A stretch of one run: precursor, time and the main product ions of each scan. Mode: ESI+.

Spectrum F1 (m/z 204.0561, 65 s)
{"peaks": [[97.028, 8], [105.009, 7], [113.029, 8], [113.045, 8], [115.057, 7], [118.065, 8], [125.094, 5], [130.064, 22], [132.082, 22], [144.080, 20], [146.062, 54], [160.077, 7], [162.999, 7], [165.026, 7], [165.116, 5], [170.060, 10], [178.038, 5], [188.074, 100]]}

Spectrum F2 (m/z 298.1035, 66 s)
{"peaks": [[75.025, 5], [86.101, 6], [130.007, 5], [136.062, 100], [141.003, 5], [145.034, 11], [152.052, 5], [169.020, 5], [187.003, 5], [195.066, 4], [198.987, 5], [199.063, 5], [201.096, 7], [217.081, 5], [247.085, 4], [251.093, 5], [271.022, 5], [298.099, 29]]}

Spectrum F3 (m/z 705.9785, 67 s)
{"peaks": [[203.052, 5], [317.196, 7], [384.431, 6], [404.788, 5], [436.897, 6], [497.044, 8], [498.595, 5], [513.111, 6], [582.011, 17], [583.012, 6], [586.407, 5], [607.586, 9], [614.482, 6], [644.010, 100], [645.014, 21], [657.536, 7], [661.417, 5], [705.980, 12]]}

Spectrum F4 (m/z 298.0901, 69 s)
{"peaks": [[103.021, 5], [124.030, 5], [136.062, 100], [137.067, 7], [140.070, 8], [160.077, 8], [185.005, 6], [185.048, 6], [199.055, 7], [205.183, 7], [208.167, 10], [221.114, 6], [233.213, 7], [239.240, 6], [264.921, 6], [268.948, 5], [275.262, 7], [295.017, 8]]}

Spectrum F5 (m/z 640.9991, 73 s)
{"peaks": [[157.979, 27], [184.144, 29], [240.913, 27], [321.983, 35], [357.202, 27], [392.085, 30], [393.031, 29], [449.400, 29], [465.164, 33], [471.186, 29], [508.717, 38], [517.997, 27], [527.949, 26], [557.950, 38], [578.406, 31], [602.019, 45], [636.361, 33], [641.003, 100]]}

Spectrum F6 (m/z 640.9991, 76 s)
{"peaks": [[120.975, 44], [225.023, 41], [261.970, 37], [288.058, 32], [321.957, 33], [336.881, 34], [357.173, 37], [380.844, 36], [462.407, 45], [463.921, 59], [481.991, 36], [488.956, 34], [489.115, 32], [497.994, 34], [529.354, 33], [583.916, 41], [602.023, 84], [641.005, 100]]}

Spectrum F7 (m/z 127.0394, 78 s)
{"peaks": [[82.067, 4], [84.041, 4], [84.961, 35], [85.063, 4], [97.029, 2], [97.987, 3], [99.004, 3], [99.082, 3], [102.970, 11], [109.103, 2], [120.980, 3], [127.039, 100]]}

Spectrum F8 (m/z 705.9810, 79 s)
{"peaks": [[260.965, 4], [387.923, 5], [526.616, 6], [541.031, 5], [593.962, 5], [595.004, 5], [602.001, 8], [609.846, 4], [622.018, 6], [640.529, 4], [643.917, 5], [644.016, 100], [644.319, 5], [645.015, 22], [646.027, 5], [705.985, 15]]}

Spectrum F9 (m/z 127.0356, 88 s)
{"peaks": [[84.045, 10], [84.960, 34], [102.976, 5], [103.972, 6], [127.039, 100]]}

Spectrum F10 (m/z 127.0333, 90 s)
{"peaks": [[84.962, 100], [108.045, 16], [109.033, 24], [113.021, 30], [120.978, 15], [125.026, 20]]}

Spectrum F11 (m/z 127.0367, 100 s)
{"peaks": [[84.960, 33], [85.048, 7], [86.009, 8], [102.972, 19], [109.068, 5], [109.099, 6], [116.933, 4], [127.039, 100]]}

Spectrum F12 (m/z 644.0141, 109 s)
{"peaks": [[132.057, 2], [262.980, 2], [309.969, 3], [310.946, 2], [339.244, 2], [345.176, 3], [365.954, 2], [383.093, 2], [385.031, 2], [427.983, 2], [512.942, 2], [540.011, 3], [582.041, 3], [602.030, 6], [622.029, 2], [623.238, 2], [641.004, 11], [644.014, 100]]}

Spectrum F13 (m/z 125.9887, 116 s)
{"peaks": [[81.036, 5], [84.045, 10], [84.960, 100], [97.084, 5], [102.022, 8], [102.969, 22], [112.965, 7], [119.955, 10]]}

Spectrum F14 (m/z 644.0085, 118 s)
{"peaks": [[187.968, 3], [205.956, 3], [219.894, 4], [259.029, 5], [308.056, 3], [309.053, 3], [338.022, 4], [448.828, 4], [451.985, 3], [454.974, 3], [468.170, 5], [474.048, 4], [500.021, 4], [528.063, 6], [602.027, 10], [641.014, 7], [641.286, 3], [644.012, 100]]}

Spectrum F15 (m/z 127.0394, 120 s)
{"peaks": [[83.084, 6], [84.959, 18], [103.951, 7], [108.044, 4], [109.018, 7], [114.974, 6], [127.039, 100]]}

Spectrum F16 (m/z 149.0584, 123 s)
{"peaks": [[105.033, 7], [113.037, 8], [126.059, 7], [130.050, 6], [131.055, 5], [132.007, 16], [138.947, 5], [139.040, 8], [146.018, 7], [149.060, 100]]}

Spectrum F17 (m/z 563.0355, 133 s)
{"peaks": [[156.013, 10], [271.034, 10], [272.031, 9], [290.014, 8], [290.162, 7], [293.013, 100], [294.015, 17], [295.006, 11], [311.016, 8], [313.035, 8], [340.379, 6], [344.989, 6], [363.017, 7], [391.446, 6], [394.135, 6], [425.037, 7], [431.269, 7], [432.509, 7]]}

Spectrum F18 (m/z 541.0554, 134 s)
{"peaks": [[108.041, 6], [122.953, 5], [156.013, 58], [158.007, 8], [177.015, 5], [267.171, 4], [270.984, 5], [271.030, 100], [272.034, 18], [273.028, 9], [291.020, 5], [316.982, 5], [319.007, 5], [344.990, 5], [363.020, 7], [376.109, 5], [436.010, 7], [496.140, 5]]}

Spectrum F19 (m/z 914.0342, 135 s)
{"peaks": [[292.982, 12], [293.014, 100], [295.014, 12], [326.957, 7], [406.819, 7], [413.168, 8], [456.902, 7], [552.972, 8], [563.098, 7], [567.693, 11], [567.952, 7], [595.424, 8], [596.961, 8], [620.292, 11], [637.616, 8], [643.997, 14], [652.407, 7], [702.375, 9]]}

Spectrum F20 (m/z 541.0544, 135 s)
{"peaks": [[108.047, 5], [116.029, 4], [156.011, 52], [194.989, 4], [217.078, 4], [271.032, 100], [272.039, 16], [273.037, 9], [287.070, 4], [289.958, 5], [290.019, 7], [326.024, 4], [345.008, 4], [377.158, 5], [378.150, 5], [380.168, 6], [426.469, 5], [493.349, 5]]}

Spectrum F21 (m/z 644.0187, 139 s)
{"peaks": [[214.101, 5], [245.022, 6], [268.034, 4], [331.080, 4], [331.233, 4], [366.824, 5], [375.126, 7], [435.973, 5], [482.507, 5], [490.909, 5], [524.789, 5], [541.014, 5], [543.027, 5], [553.010, 4], [603.019, 5], [640.991, 8], [641.501, 6], [644.012, 100]]}

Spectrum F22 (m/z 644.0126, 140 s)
{"peaks": [[177.124, 6], [211.978, 7], [231.025, 6], [275.105, 6], [310.944, 6], [356.011, 7], [373.099, 8], [418.410, 7], [435.802, 7], [440.891, 7], [461.919, 6], [478.913, 7], [489.056, 7], [544.454, 7], [602.018, 15], [641.014, 7], [641.515, 21], [644.012, 100]]}

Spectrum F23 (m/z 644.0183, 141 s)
{"peaks": [[289.987, 29], [296.907, 29], [331.136, 37], [352.935, 44], [380.935, 30], [393.972, 48], [433.030, 35], [455.958, 35], [458.015, 46], [469.117, 38], [502.415, 32], [518.553, 60], [525.015, 38], [570.929, 31], [572.010, 45], [592.698, 32], [622.011, 38], [640.995, 100]]}

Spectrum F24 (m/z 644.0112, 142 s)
{"peaks": [[122.028, 4], [215.117, 3], [241.040, 4], [335.068, 5], [350.809, 4], [350.987, 4], [363.309, 5], [391.946, 4], [452.996, 4], [460.972, 3], [508.072, 4], [520.009, 4], [537.111, 4], [582.036, 4], [602.054, 3], [641.006, 15], [641.505, 5], [644.009, 100]]}

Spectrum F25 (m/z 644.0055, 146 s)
{"peaks": [[117.055, 4], [138.177, 7], [275.960, 4], [280.903, 5], [320.837, 4], [329.744, 4], [373.041, 5], [383.467, 5], [405.702, 6], [449.882, 5], [471.429, 4], [497.501, 5], [547.981, 5], [586.952, 5], [602.027, 11], [622.024, 4], [640.992, 13], [644.006, 100]]}

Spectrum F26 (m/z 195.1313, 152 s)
{"peaks": [[107.053, 25], [110.057, 34], [118.921, 18], [124.082, 34], [125.085, 57], [126.087, 34], [132.084, 59], [134.960, 22], [135.047, 80], [143.046, 22], [147.094, 18], [161.109, 23], [166.088, 23], [170.960, 19], [175.044, 22], [185.024, 28], [191.099, 28], [195.128, 100]]}

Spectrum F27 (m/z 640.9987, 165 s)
{"peaks": [[190.027, 22], [268.919, 22], [294.074, 20], [341.993, 23], [355.207, 21], [386.910, 23], [456.991, 18], [460.009, 18], [474.957, 21], [498.511, 21], [504.422, 19], [510.339, 21], [518.757, 19], [520.825, 19], [562.014, 21], [574.483, 28], [602.024, 47], [641.003, 100]]}

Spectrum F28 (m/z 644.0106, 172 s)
{"peaks": [[123.082, 4], [169.101, 5], [235.966, 5], [239.047, 6], [341.964, 5], [387.996, 4], [394.909, 4], [411.498, 5], [413.966, 4], [433.807, 5], [500.067, 5], [532.444, 5], [553.200, 6], [587.805, 5], [602.023, 7], [640.331, 4], [640.998, 8], [644.013, 100]]}

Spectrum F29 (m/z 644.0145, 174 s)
{"peaks": [[187.110, 2], [189.160, 2], [229.005, 2], [242.946, 2], [304.189, 2], [319.060, 2], [329.796, 2], [334.133, 3], [382.825, 3], [425.653, 3], [426.406, 4], [463.937, 2], [464.966, 3], [469.052, 2], [602.029, 3], [641.010, 18], [641.177, 3], [644.013, 100]]}

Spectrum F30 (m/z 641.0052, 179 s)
{"peaks": [[130.106, 47], [201.044, 33], [266.904, 37], [301.145, 35], [354.681, 42], [357.250, 43], [359.124, 40], [362.030, 31], [387.219, 42], [498.069, 31], [502.280, 30], [507.882, 36], [531.597, 34], [580.145, 37], [602.021, 73], [604.028, 42], [622.018, 52], [641.013, 100]]}

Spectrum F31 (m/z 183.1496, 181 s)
{"peaks": [[113.961, 6], [122.947, 8], [125.062, 10], [131.973, 16], [135.954, 10], [155.069, 5], [156.112, 6], [156.138, 80], [157.142, 28], [158.993, 10], [159.968, 24], [183.148, 100]]}

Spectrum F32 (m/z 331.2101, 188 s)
{"peaks": [[84.047, 5], [136.906, 9], [148.090, 6], [149.060, 21], [150.065, 6], [162.020, 5], [213.112, 5], [217.093, 6], [225.072, 5], [252.891, 5], [254.163, 5], [269.175, 7], [288.162, 5], [294.912, 6], [310.044, 6], [320.904, 6], [329.198, 22], [331.211, 100]]}

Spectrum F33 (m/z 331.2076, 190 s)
{"peaks": [[86.096, 3], [124.050, 3], [149.060, 12], [169.013, 3], [175.050, 3], [194.974, 3], [205.100, 3], [212.027, 3], [215.131, 3], [229.069, 4], [261.016, 3], [271.147, 3], [277.233, 3], [282.107, 3], [294.043, 3], [302.107, 3], [329.189, 11], [331.211, 100]]}

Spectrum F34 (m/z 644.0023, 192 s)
{"peaks": [[160.031, 6], [212.910, 6], [215.135, 6], [287.102, 6], [340.150, 5], [391.881, 6], [416.157, 6], [487.811, 7], [512.523, 5], [536.513, 6], [537.914, 5], [558.501, 6], [563.132, 8], [579.996, 5], [612.472, 6], [617.975, 6], [641.009, 11], [644.010, 100]]}

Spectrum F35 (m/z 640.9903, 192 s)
{"peaks": [[125.992, 63], [215.145, 90], [237.007, 56], [284.052, 62], [314.139, 56], [326.946, 56], [361.115, 56], [376.739, 60], [378.211, 60], [397.683, 65], [397.966, 56], [438.022, 56], [453.204, 56], [537.030, 60], [594.654, 69], [602.021, 63], [622.031, 100], [637.963, 62]]}

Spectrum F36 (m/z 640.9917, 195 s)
{"peaks": [[143.107, 58], [159.079, 100], [243.941, 62], [288.115, 56], [297.938, 58], [332.081, 62], [396.066, 82], [399.173, 73], [419.365, 58], [471.127, 71], [474.187, 96], [478.966, 80], [528.093, 64], [546.040, 76], [547.658, 82], [579.937, 69], [584.767, 69], [586.063, 71]]}

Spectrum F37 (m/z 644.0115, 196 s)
{"peaks": [[140.068, 3], [149.131, 3], [303.157, 3], [312.079, 3], [324.956, 4], [360.999, 3], [379.917, 3], [416.105, 3], [435.733, 4], [445.927, 3], [512.435, 4], [521.619, 3], [570.059, 3], [582.036, 6], [602.013, 4], [641.008, 12], [642.340, 3], [644.005, 100]]}

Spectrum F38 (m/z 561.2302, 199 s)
{"peaks": [[147.070, 9], [230.010, 9], [327.151, 8], [353.886, 9], [357.429, 10], [359.145, 8], [370.903, 9], [375.121, 9], [384.458, 8], [385.290, 9], [386.145, 8], [389.000, 9], [435.974, 8], [461.246, 8], [510.794, 8], [539.133, 9], [546.727, 8], [561.234, 100]]}

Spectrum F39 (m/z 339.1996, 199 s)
{"peaks": [[84.082, 5], [160.993, 6], [169.008, 5], [187.051, 5], [211.011, 5], [216.120, 5], [217.074, 16], [219.026, 5], [222.945, 5], [228.053, 6], [239.189, 5], [246.151, 5], [268.896, 5], [272.029, 5], [285.127, 6], [287.096, 5], [301.156, 6], [337.106, 100]]}

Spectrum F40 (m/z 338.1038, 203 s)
{"peaks": [[116.015, 58], [126.089, 63], [129.106, 71], [146.078, 65], [157.057, 56], [179.010, 63], [224.939, 65], [225.074, 100], [258.924, 75], [272.113, 60], [277.117, 65], [286.087, 81], [289.053, 50], [293.000, 58], [303.240, 50], [331.217, 81], [335.684, 63], [336.199, 50]]}

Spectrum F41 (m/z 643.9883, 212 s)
{"peaks": [[165.058, 51], [189.104, 53], [217.124, 56], [341.766, 58], [362.970, 100], [371.046, 51], [418.768, 64], [433.959, 56], [436.088, 56], [472.129, 55], [499.755, 51], [512.971, 65], [543.236, 56], [550.404, 58], [550.985, 62], [563.607, 51], [641.003, 98], [642.363, 69]]}

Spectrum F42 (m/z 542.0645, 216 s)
{"peaks": [[116.013, 19], [138.029, 11], [179.050, 100], [179.110, 11], [209.948, 11], [228.016, 12], [237.024, 12], [248.011, 27], [250.005, 32], [252.027, 17], [282.950, 11], [283.009, 11], [284.158, 13], [302.021, 15], [377.987, 11], [408.004, 11], [524.044, 11], [525.050, 14]]}

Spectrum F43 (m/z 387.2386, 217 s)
{"peaks": [[144.067, 11], [185.960, 10], [197.105, 10], [208.030, 11], [225.163, 10], [245.065, 13], [259.939, 10], [301.693, 12], [305.184, 12], [335.660, 16], [343.859, 14], [353.248, 17], [354.255, 12], [361.772, 12], [364.963, 11], [371.251, 15], [376.128, 11], [387.237, 100]]}

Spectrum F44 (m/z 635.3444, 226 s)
{"peaks": [[102.929, 10], [185.952, 10], [278.991, 10], [326.161, 10], [346.194, 11], [358.151, 15], [387.191, 100], [388.195, 15], [436.189, 10], [464.218, 17], [478.944, 13], [509.213, 12], [511.270, 23], [556.401, 10], [589.304, 27], [597.477, 10], [613.088, 11], [635.344, 92]]}

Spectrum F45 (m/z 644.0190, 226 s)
{"peaks": [[199.124, 5], [240.132, 5], [248.905, 5], [265.939, 6], [293.084, 5], [308.984, 7], [311.956, 6], [346.207, 6], [361.038, 5], [480.156, 6], [485.204, 5], [487.114, 5], [540.544, 8], [586.198, 6], [602.032, 9], [603.014, 6], [641.016, 16], [644.011, 100]]}

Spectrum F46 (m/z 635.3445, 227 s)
{"peaks": [[270.139, 9], [271.141, 16], [299.198, 8], [333.186, 10], [346.193, 9], [358.150, 26], [387.191, 100], [388.200, 15], [457.082, 9], [465.220, 22], [511.173, 9], [511.272, 24], [512.271, 11], [589.292, 21], [615.154, 9], [632.574, 9], [633.335, 9], [635.347, 68]]}

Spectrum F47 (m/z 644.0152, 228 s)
{"peaks": [[155.100, 7], [177.017, 9], [312.108, 8], [337.096, 13], [356.733, 10], [357.115, 7], [360.886, 8], [385.219, 8], [417.972, 8], [462.670, 9], [462.986, 7], [520.249, 8], [536.057, 7], [617.726, 8], [624.628, 8], [641.005, 18], [641.206, 8], [644.012, 100]]}

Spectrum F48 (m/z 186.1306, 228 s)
{"peaks": [[79.023, 15], [111.046, 6], [114.976, 13], [116.969, 11], [143.997, 8], [145.006, 6], [145.107, 7], [162.007, 6], [162.995, 6], [163.116, 100], [164.065, 6], [165.112, 8], [176.978, 5], [177.019, 6], [177.041, 5], [177.977, 6], [181.124, 18], [186.127, 10]]}

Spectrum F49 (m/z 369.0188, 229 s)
{"peaks": [[77.006, 57], [124.082, 61], [210.957, 57], [226.905, 55], [261.122, 55], [266.700, 64], [266.925, 54], [302.073, 79], [308.669, 57], [319.002, 59], [328.702, 64], [348.991, 68], [349.022, 95], [351.274, 57], [355.952, 100], [358.008, 57], [360.008, 93], [367.196, 77]]}

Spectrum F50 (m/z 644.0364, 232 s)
{"peaks": [[129.109, 40], [149.129, 50], [185.024, 43], [205.027, 40], [271.882, 43], [275.014, 37], [288.111, 44], [371.970, 38], [392.476, 41], [444.125, 35], [446.092, 43], [459.792, 38], [518.004, 45], [521.216, 42], [526.861, 42], [554.223, 42], [557.082, 36], [641.009, 100]]}

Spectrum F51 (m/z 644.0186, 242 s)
{"peaks": [[147.095, 11], [251.087, 10], [290.002, 9], [335.130, 11], [355.712, 9], [363.373, 9], [394.161, 9], [398.028, 9], [416.906, 10], [487.679, 10], [507.475, 11], [510.520, 11], [602.949, 10], [636.209, 11], [637.771, 10], [640.990, 12], [641.062, 11], [644.011, 100]]}

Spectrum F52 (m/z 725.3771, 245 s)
{"peaks": [[89.061, 14], [162.093, 16], [208.098, 100], [210.110, 17], [225.109, 10], [274.112, 13], [292.118, 14], [307.958, 11], [308.109, 12], [333.182, 33], [343.168, 47], [344.177, 13], [435.218, 29], [468.260, 10], [476.182, 16], [591.316, 21], [666.642, 10], [706.381, 16]]}

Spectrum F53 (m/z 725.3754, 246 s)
{"peaks": [[180.103, 6], [208.065, 5], [208.097, 100], [209.100, 10], [232.104, 7], [264.123, 16], [292.118, 10], [310.120, 8], [333.181, 25], [343.163, 31], [344.167, 7], [417.203, 10], [435.213, 40], [589.309, 5], [591.315, 19], [592.318, 5], [644.012, 5], [706.366, 7]]}

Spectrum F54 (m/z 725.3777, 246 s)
{"peaks": [[162.092, 16], [180.103, 12], [208.097, 100], [209.100, 23], [264.119, 11], [292.106, 6], [292.177, 7], [310.127, 41], [333.180, 28], [334.193, 6], [343.166, 39], [406.355, 8], [435.212, 43], [436.214, 7], [468.251, 10], [591.321, 21], [706.368, 7], [723.375, 7]]}

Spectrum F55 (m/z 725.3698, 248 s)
{"peaks": [[162.091, 11], [180.100, 8], [208.098, 100], [209.098, 7], [265.134, 7], [292.124, 10], [296.071, 7], [310.118, 9], [311.090, 7], [324.945, 7], [333.185, 18], [343.164, 34], [435.210, 17], [436.221, 11], [476.210, 7], [518.024, 10], [606.116, 8], [679.175, 7]]}

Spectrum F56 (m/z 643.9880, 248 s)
{"peaks": [[127.039, 54], [133.084, 57], [133.102, 59], [186.999, 63], [188.111, 76], [233.056, 59], [269.091, 54], [356.150, 81], [360.127, 59], [408.069, 56], [428.860, 72], [445.075, 57], [453.034, 54], [491.119, 57], [602.010, 91], [622.066, 76], [640.998, 100], [642.300, 91]]}

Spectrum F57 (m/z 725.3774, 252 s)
{"peaks": [[162.091, 14], [180.103, 13], [208.097, 100], [209.096, 12], [210.100, 7], [264.124, 12], [292.112, 12], [298.131, 7], [310.127, 12], [311.132, 12], [333.186, 26], [343.165, 32], [344.166, 14], [417.192, 12], [435.213, 10], [468.255, 9], [591.316, 20], [600.292, 9]]}

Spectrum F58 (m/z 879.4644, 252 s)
{"peaks": [[221.145, 10], [239.154, 14], [243.119, 10], [277.965, 13], [362.001, 13], [390.227, 15], [434.213, 22], [448.223, 17], [462.185, 11], [507.233, 26], [508.243, 12], [620.916, 11], [631.308, 73], [632.316, 27], [636.092, 11], [763.450, 10], [877.441, 17], [879.468, 100]]}

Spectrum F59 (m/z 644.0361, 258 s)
{"peaks": [[80.054, 71], [135.101, 76], [145.010, 62], [199.122, 74], [201.162, 62], [221.132, 88], [263.106, 62], [272.936, 64], [286.108, 67], [310.846, 79], [326.257, 64], [327.051, 62], [327.869, 74], [344.112, 69], [363.017, 67], [578.897, 100], [596.934, 88], [621.026, 81]]}

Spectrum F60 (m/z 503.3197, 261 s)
{"peaks": [[126.095, 10], [136.094, 9], [141.968, 11], [162.107, 10], [196.998, 10], [275.151, 8], [290.093, 9], [296.833, 9], [309.176, 12], [311.265, 9], [371.209, 8], [385.183, 10], [403.962, 10], [419.186, 9], [467.903, 8], [476.855, 8], [485.332, 12], [503.316, 100]]}

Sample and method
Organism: Homo sapiens
MS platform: impact
Study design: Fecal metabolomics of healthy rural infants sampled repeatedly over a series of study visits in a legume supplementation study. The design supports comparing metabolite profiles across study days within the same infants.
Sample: method: C18 reverse phase, ESI positive, Maxis Impact HD; time: day 12; extract: ethanol-water (9:1); clinical group: healthy; material: feces
Data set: Malawi Legume Study
